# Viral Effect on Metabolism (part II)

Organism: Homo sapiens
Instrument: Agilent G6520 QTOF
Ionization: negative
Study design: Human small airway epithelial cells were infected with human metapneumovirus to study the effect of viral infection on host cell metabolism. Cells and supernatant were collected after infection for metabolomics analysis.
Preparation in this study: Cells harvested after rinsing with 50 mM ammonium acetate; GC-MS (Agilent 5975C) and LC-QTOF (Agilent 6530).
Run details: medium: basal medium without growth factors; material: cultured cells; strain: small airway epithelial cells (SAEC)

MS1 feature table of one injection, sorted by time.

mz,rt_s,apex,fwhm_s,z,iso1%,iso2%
234.048,223,1.2e3,124,-,-,-
129.091,223,1.2e3,103,-,-,-
427.125,223,1.2e3,22,-,-,-
265.151,223,1.1e3,9,-,-,-
244.985,223,9.7e2,34,-,-,-
271.020,223,8.4e2,5,-,-,-
135.047,223,8.3e2,13,-,-,-
287.098,223,8.1e2,10,-,-,-
443.130,223,7.7e2,11,-,-,-
351.096,224,1.2e3,12,-,-,-
194.060,224,8.3e2,8,-,-,-
342.110,224,7.8e2,11,-,-,-
121.032,225,1.5e3,13,-,-,-
116.998,226,9.2e2,66,-,-,-
286.047,226,9.0e2,29,-,-,-
391.009,226,7.7e2,12,-,-,-
305.023,226,7.7e2,4,-,-,-
89.025,226,7.6e2,16,-,-,-
284.422,227,9.4e2,13,-,-,-
199.168,228,1.0e3,10,-,-,-
257.049,228,9.6e2,8,-,-,-
263.101,228,8.5e2,11,-,-,-
212.073,229,9.5e2,41,-,-,-
176.927,229,7.9e2,48,-,-,-
318.148,229,7.8e2,23,-,-,-
194.905,230,1.4e3,9,-,-,-
101.024,230,1.1e3,22,-,-,-
257.044,230,1.0e3,21,-,-,-
192.069,230,9.8e2,80,-,-,-
220.067,230,9.0e2,13,-,-,-
744.952,231,1.6e3,324,-,-,-
171.103,231,1.3e3,14,-,-,-
345.092,231,1.0e3,10,-,-,-
354.852,231,9.0e2,48,-,-,-
254.075,231,8.2e2,10,-,-,-
210.920,232,9.7e2,10,-,-,-
386.819,232,8.7e2,45,-,-,-
205.160,233,8.4e2,39,-,-,-
215.037,234,1.5e3,43,-,-,-
339.033,234,1.5e3,21,-,-,-
275.105,235,1.4e3,28,-,-,-
187.098,235,9.2e2,16,-,-,-
132.997,236,9.1e2,7,-,-,-
156.952,236,8.9e2,37,-,-,-
144.991,236,7.9e2,15,-,-,-
316.062,236,7.8e2,6,-,-,-
233.150,236,7.8e2,11,-,-,-
194.937,238,1.5e3,12,-,-,-
258.921,238,1.2e3,181,-,-,-
287.101,238,1.1e3,35,-,-,-
267.233,238,9.4e2,22,-,-,-
269.045,239,1.1e3,25,-,-,-
432.256,239,8.6e2,7,-,-,-
908.054,239,8.1e2,62,-,-,-
165.022,240,1.0e3,39,-,-,-
234.999,240,9.4e2,31,-,-,-
276.049,240,9.0e2,38,-,-,-
365.110,241,8.5e2,33,-,-,-
305.023,241,8.0e2,9,-,-,-
250.033,243,7.8e2,24,-,-,-
265.027,244,1.2e3,52,-,-,-
194.905,245,1.3e3,39,-,-,-
262.071,246,1.0e3,9,-,-,-
286.912,246,9.6e2,36,-,-,-
388.815,246,9.4e2,41,-,-,-
448.262,246,7.9e2,88,-,-,-
680.957,246,7.7e2,67,-,-,-
339.203,247,1.0e3,11,-,-,-
293.176,247,8.1e2,31,-,-,-
297.243,249,1.6e3,22,-,-,-
352.856,249,9.6e2,61,-,-,-
297.026,249,8.2e2,10,-,-,-
271.010,250,1.1e3,9,-,-,-
254.217,250,9.5e2,9,-,-,-
351.092,252,1.2e3,25,-,-,-
780.027,252,1.1e3,336,-,-,-
155.947,252,9.2e2,64,-,-,-
269.043,253,1.2e3,77,-,-,-
257.047,253,9.3e2,16,-,-,-
365.108,253,8.9e2,50,-,-,-
233.000,254,1.6e3,8,-,-,-
235.043,254,8.1e2,12,-,-,-
334.142,254,7.7e2,13,-,-,-
194.938,255,1.4e3,23,-,-,-
291.101,255,1.2e3,15,-,-,-
250.975,255,8.2e2,10,-,-,-
315.255,255,8.1e2,11,-,-,-
269.247,256,1.2e3,7,-,-,-
339.199,256,8.2e2,10,-,-,-
494.968,257,1.7e3,61,-,-,-
242.220,257,1.3e3,8,-,-,-
307.014,257,1.2e3,41,-,-,-
265.146,257,1.2e3,7,-,-,-
341.027,257,1.2e3,22,-,-,-
286.912,257,9.2e2,23,-,-,-
390.815,257,7.6e2,14,-,-,-
416.263,257,7.5e2,16,-,-,-
192.072,259,1.1e3,15,-,-,-
447.133,260,7.8e2,13,-,-,-
351.097,261,1.0e3,9,-,-,-
